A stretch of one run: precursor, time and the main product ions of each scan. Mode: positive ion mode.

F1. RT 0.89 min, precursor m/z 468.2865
strong (>30%): 451.167 468.291
medium (5-30%): 100.114 184.073 331.133 387.198 395.099
weak (<5%): 83.089 165.030 175.017 239.154 279.243 283.165 283.182 313.118 339.035 369.176 377.093 405.336 415.326 427.133 427.148 433.152 433.338 450.303 451.230 451.326 451.355

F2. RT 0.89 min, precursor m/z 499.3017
strong (>30%): 100.114 101.113 426.113
medium (5-30%): 55.059 59.065 83.089 83.097 84.088 102.127 119.087 133.061 195.043 239.151 283.228 400.197 464.347 481.270 482.171

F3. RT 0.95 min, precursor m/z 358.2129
strong (>30%): 341.096 358.215
medium (5-30%): 256.963 313.144
weak (<5%): 58.070 59.061 59.069 91.054 91.065 98.974 119.087 129.074 149.024 152.065 153.077 169.117 171.073 214.961 228.047 228.095 229.051 229.061 239.130 247.046 247.053 285.134 298.169 341.177

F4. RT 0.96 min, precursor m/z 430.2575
strong (>30%): 133.065 251.128 430.263
medium (5-30%): 88.077 88.112 279.125 385.198 413.201
weak (<5%): 79.059 100.114 102.132 105.070 119.086 120.085 120.100 133.106 134.109 135.083 151.076 159.079 199.115 233.116 235.135 245.121 261.108 349.296 395.187 412.282

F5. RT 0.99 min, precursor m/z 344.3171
strong (>30%): 327.079
medium (5-30%): 98.983 163.074 164.081 174.992 215.025 251.005 327.011 344.321
weak (<5%): 83.084 100.111 105.035 133.086 152.064 153.073 157.100 185.133 225.144 228.090 233.043 242.948 250.992 251.045 309.217 326.241 326.261 327.200 327.299

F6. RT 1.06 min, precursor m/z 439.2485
strong (>30%): 119.087 261.108
medium (5-30%): 59.062 100.113 101.110 133.061 173.129 177.086 214.957 240.154 256.959 258.943 305.179 319.160 378.957 403.322
weak (<5%): 56.057 83.052 83.086 88.121 113.057 135.085 151.080 318.974 361.308 379.092 379.140 379.173

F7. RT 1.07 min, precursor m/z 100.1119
strong (>30%): 55.058 83.088 100.114
weak (<5%): 53.042

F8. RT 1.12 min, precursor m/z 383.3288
strong (>30%): 383.331
medium (5-30%): 133.064 231.102 249.113 301.140
weak (<5%): 59.062 71.088 100.110 116.137 116.144 117.101 117.150 131.082 135.115 136.935 157.098 159.115 172.998 187.115 233.116 249.054 322.997 325.286 327.133 338.194 339.001 365.145 366.291

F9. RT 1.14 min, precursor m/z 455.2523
strong (>30%): 59.063 455.254
weak (<5%): 100.111 101.118 119.087 189.133 279.121 394.924 395.097 395.226 397.210 401.355 419.349 437.345 438.358

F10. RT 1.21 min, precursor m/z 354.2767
strong (>30%): 88.113 354.276
medium (5-30%): 88.076 98.986 155.048 211.107 267.172
weak (<5%): 59.056 70.066 119.084 133.066 159.119 168.070 187.111 319.268 337.175 337.234 337.290

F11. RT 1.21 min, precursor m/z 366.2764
strong (>30%): 88.114 100.113 366.276
medium (5-30%): 83.087 88.077 98.986 155.047 211.109 267.171 279.092 282.183
weak (<5%): 55.057 127.088 238.161 263.016 265.127 279.180 349.189 349.225

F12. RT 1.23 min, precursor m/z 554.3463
strong (>30%): 554.348
medium (5-30%): 100.113 413.269 455.245 501.390 519.406 537.416 542.320
weak (<5%): 83.086 104.106 119.087 185.084 211.209 341.287 389.334 403.366 405.305 465.369 481.179 483.232 483.254 483.392 494.316 495.323 496.342 507.244 537.370 552.562

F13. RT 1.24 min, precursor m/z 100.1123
strong (>30%): 55.057 83.087 100.114
weak (<5%): 53.041

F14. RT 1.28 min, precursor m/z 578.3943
strong (>30%): 520.340
medium (5-30%): 184.073 502.325 578.390
weak (<5%): 104.106 451.163 561.274

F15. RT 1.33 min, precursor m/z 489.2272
strong (>30%): 489.229
medium (5-30%): 59.063 416.206 472.269
weak (<5%): 69.036 100.115 119.086 133.060 134.069 249.112 250.110

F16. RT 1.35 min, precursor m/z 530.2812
strong (>30%): 530.284
medium (5-30%): 100.113 389.269 431.178
weak (<5%): 55.058 83.088 88.076 88.114 103.040 104.107 119.089 133.098 157.049 203.179 249.110 269.225 281.248 317.269 330.277 471.247 477.403 479.182 495.410 513.289 513.419 518.316 520.328 528.587

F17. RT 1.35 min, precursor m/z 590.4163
strong (>30%): 573.402
medium (5-30%): 133.086 177.114 247.205 291.232 335.261 447.262 531.249
weak (<5%): 87.043 89.060 100.113 104.108 121.064 147.080 165.092 209.116 221.139 265.165 309.192 312.253 403.237 415.216 491.244 503.305 530.135 530.310 545.252 555.432

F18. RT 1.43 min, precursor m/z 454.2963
strong (>30%): 100.113 437.347 454.294
medium (5-30%): 177.116 221.119 283.177 313.276
weak (<5%): 73.068 83.086 83.091 85.101 89.060 89.066 119.094 133.085 135.078 149.030 167.148 179.144 195.132 239.146 243.234 355.206 394.274 401.310 418.348 419.352 436.353

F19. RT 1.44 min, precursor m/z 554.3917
strong (>30%): 184.073 496.340
medium (5-30%): 554.392
weak (<5%): 125.001 413.271 478.330 519.404 537.414

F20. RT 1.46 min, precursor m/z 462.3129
strong (>30%): 59.063
medium (5-30%): 60.065 60.083 100.114 217.029 221.160 341.023 342.204 361.218 401.230 403.216 409.319 416.213 427.325 429.089 445.129 445.180 445.300 445.315 445.350
weak (<5%): 119.087 129.013 135.078 185.070 207.034 223.165 282.138 445.208

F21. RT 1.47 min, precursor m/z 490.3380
strong (>30%): 88.077 88.114
weak (<5%): 70.067 403.232

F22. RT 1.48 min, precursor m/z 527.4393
strong (>30%): 527.442
medium (5-30%): 59.064 219.179
weak (<5%): 100.113 101.118 104.109 125.110 162.945 163.114 184.073 240.094 283.190 386.270 425.208 425.225 426.163 426.228 455.201 467.145 468.286 469.331 478.262 482.267 497.776 509.338 510.294 510.419 525.783

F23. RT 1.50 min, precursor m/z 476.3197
strong (>30%): 74.098 476.322
medium (5-30%): 431.185 431.211
weak (<5%): 100.116 133.100 225.048 310.119 313.275 364.181 393.235 459.286

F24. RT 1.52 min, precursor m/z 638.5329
strong (>30%): 638.532
medium (5-30%): 100.113 184.074 496.342 534.292 578.381
weak (<5%): 83.088 236.137 256.307 300.290 371.237 375.294 419.188 475.214 478.246 478.264 518.312 521.422 539.419 542.351 567.428 576.277 577.367 578.337 580.363 594.361 621.471 636.497

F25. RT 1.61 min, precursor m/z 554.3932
strong (>30%): 496.341
medium (5-30%): 184.074 478.330 554.394
weak (<5%): 104.108

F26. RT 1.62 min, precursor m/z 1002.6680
strong (>30%): 1002.659
medium (5-30%): 991.676
weak (<5%): 104.109 459.251 478.339 496.343 510.360 518.324 534.295 754.989 910.550 999.467

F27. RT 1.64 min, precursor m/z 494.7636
strong (>30%): 184.072 228.996 431.198 435.170 436.163 476.396 477.200 477.225 478.235
medium (5-30%): 88.110 88.117 100.114 104.111 185.135 229.021 375.170 435.191

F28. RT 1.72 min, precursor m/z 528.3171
strong (>30%): 469.292 528.316
medium (5-30%): 104.107 356.297 387.290 425.282 510.299
weak (<5%): 59.064 86.098 100.117 131.005 133.089 161.017 162.950 184.073 271.249 316.955 339.281 369.178 415.219 429.251 478.339 498.794 504.254 504.342 511.310

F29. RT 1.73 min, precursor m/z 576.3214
strong (>30%): 229.003 435.171 477.217 576.322
medium (5-30%): 100.112 183.041 379.110
weak (<5%): 117.008 147.020 165.031 271.050 361.094 417.156 559.309

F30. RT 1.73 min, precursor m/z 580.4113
strong (>30%): 522.357
medium (5-30%): 184.073 504.344 580.408
weak (<5%): 104.108

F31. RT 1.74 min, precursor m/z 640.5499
strong (>30%): 640.551
medium (5-30%): 100.113
weak (<5%): 83.088 127.112 184.073 281.246 317.272 461.443 541.381 541.448 560.420 577.473 577.492 580.401 587.446 605.440 623.465 638.513

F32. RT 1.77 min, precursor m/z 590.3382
strong (>30%): 435.169 491.232 590.337
medium (5-30%): 100.112 183.041 229.002 379.106
weak (<5%): 165.031 417.163 510.440

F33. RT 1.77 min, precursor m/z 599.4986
strong (>30%): 319.193 599.496
medium (5-30%): 59.064 526.301
weak (<5%): 100.110 346.173 364.189 435.177 470.224 539.203 539.363 541.331 564.422 581.365

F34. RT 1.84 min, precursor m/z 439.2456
strong (>30%): 319.195
medium (5-30%): 379.218 439.249
weak (<5%): 119.086 133.065 135.079 159.117 161.134 207.101 263.128 318.180 320.198

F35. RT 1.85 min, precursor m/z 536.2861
strong (>30%): 229.002 435.171 491.231
medium (5-30%): 183.043 379.106 536.291
weak (<5%): 117.009 119.096 120.086 147.020 159.023 165.032 239.148 281.052 361.106 417.151 477.176 478.165 495.147 501.382 503.118 518.389 519.249 519.299 519.406 519.428

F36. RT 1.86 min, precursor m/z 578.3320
strong (>30%): 435.173 578.331
medium (5-30%): 88.114 229.002 457.204 491.234 518.257 520.333
weak (<5%): 88.077 100.113 104.109 119.085 165.031 165.128 183.043 184.075 235.146 379.107 393.080 415.189 449.150 518.281 519.328 532.337 533.287 533.360 560.457 561.287

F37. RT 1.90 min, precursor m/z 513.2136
strong (>30%): 457.152 513.214
weak (<5%): 184.077 393.182

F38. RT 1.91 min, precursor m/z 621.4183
strong (>30%): 621.417
medium (5-30%): 465.185 466.182 522.252 522.353
weak (<5%): 100.115 184.073 185.077 213.050 259.009 260.020 341.186 378.081 409.113 504.341 517.190 521.246 561.299 561.373 619.437

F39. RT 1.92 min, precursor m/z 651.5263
strong (>30%): 651.532
medium (5-30%): 59.064 184.073 595.252
weak (<5%): 100.119 143.156 163.114 185.077 219.178 468.166 475.282 510.353 539.203 591.304 595.219

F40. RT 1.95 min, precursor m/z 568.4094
strong (>30%): 510.355
medium (5-30%): 184.073 492.346 568.408
weak (<5%): 104.108

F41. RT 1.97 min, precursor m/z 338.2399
strong (>30%): 84.083 100.115 239.141 254.186 338.235
medium (5-30%): 99.056 153.046 171.138 197.140 211.138 254.152 255.134 296.214 320.184
weak (<5%): 88.114 149.023

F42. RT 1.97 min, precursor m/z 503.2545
strong (>30%): 313.119 447.192 503.257
medium (5-30%): 171.116 227.046 257.055 283.113 435.170
weak (<5%): 83.044 83.055 129.071 133.099 143.088 156.097 175.010 183.041 228.998 229.009 231.068 257.066 313.156 369.177 391.148 447.168 467.372 486.287

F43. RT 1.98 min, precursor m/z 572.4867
strong (>30%): 133.086 371.229 372.233 373.234 555.436
medium (5-30%): 89.060 90.063 134.089 135.090 177.112 178.118 267.169 328.208 456.142 512.201 570.644
weak (<5%): 221.139 223.146 531.177 532.338

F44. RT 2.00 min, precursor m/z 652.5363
strong (>30%): 652.535
medium (5-30%): 548.302
weak (<5%): 59.062 100.113 133.088 184.073 371.228 441.274 473.266 492.279 497.094 510.333 510.358 510.386 532.307 532.337 553.412 553.441 570.352 590.285 592.288 592.321 592.353 594.346 594.369 594.392 596.263 635.369

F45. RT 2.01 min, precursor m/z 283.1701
strong (>30%): 102.968 114.963 133.098 163.025 171.021 283.174
medium (5-30%): 133.104 140.074 156.110 162.991 171.037 180.979 182.069 182.099 197.103 199.079 223.048 223.107 227.083 227.092 241.137 241.177 266.121
weak (<5%): 88.109 96.947 127.082 241.117 255.134

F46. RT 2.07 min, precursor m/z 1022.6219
strong (>30%): 492.346
medium (5-30%): 433.155 534.274 1022.607
weak (<5%): 503.265

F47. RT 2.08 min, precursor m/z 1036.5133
strong (>30%): 531.275 548.300 1036.507
medium (5-30%): 397.203
weak (<5%): 119.086 263.129 307.116 411.182 489.214 506.362

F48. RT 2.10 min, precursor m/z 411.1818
strong (>30%): 133.064 411.181
medium (5-30%): 296.189 304.692 327.071 351.228
weak (<5%): 89.065 105.071 154.932 243.111 277.108 310.162 310.177 345.203 369.116

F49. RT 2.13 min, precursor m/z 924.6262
strong (>30%): 377.326 394.351
medium (5-30%): 195.122
weak (<5%): 133.086 177.113 531.282 548.299 804.399

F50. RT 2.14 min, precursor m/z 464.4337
strong (>30%): 88.112 171.137 292.299 310.312 446.300 464.429
medium (5-30%): 223.170 305.211 390.277 401.336 429.334 447.327 447.344 447.359
weak (<5%): 57.070 88.075 95.089 109.101 161.126 173.022 224.073 287.200 331.265 383.331 411.318 411.334 446.339 446.372

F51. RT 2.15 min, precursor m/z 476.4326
strong (>30%): 296.198 476.430
medium (5-30%): 100.113 295.193 355.215 356.218
weak (<5%): 55.061 83.089 98.974 195.124 310.167 355.255 356.257 363.153 377.330 393.222 393.233 416.165 416.230 416.274 416.314 441.356 459.276 474.908

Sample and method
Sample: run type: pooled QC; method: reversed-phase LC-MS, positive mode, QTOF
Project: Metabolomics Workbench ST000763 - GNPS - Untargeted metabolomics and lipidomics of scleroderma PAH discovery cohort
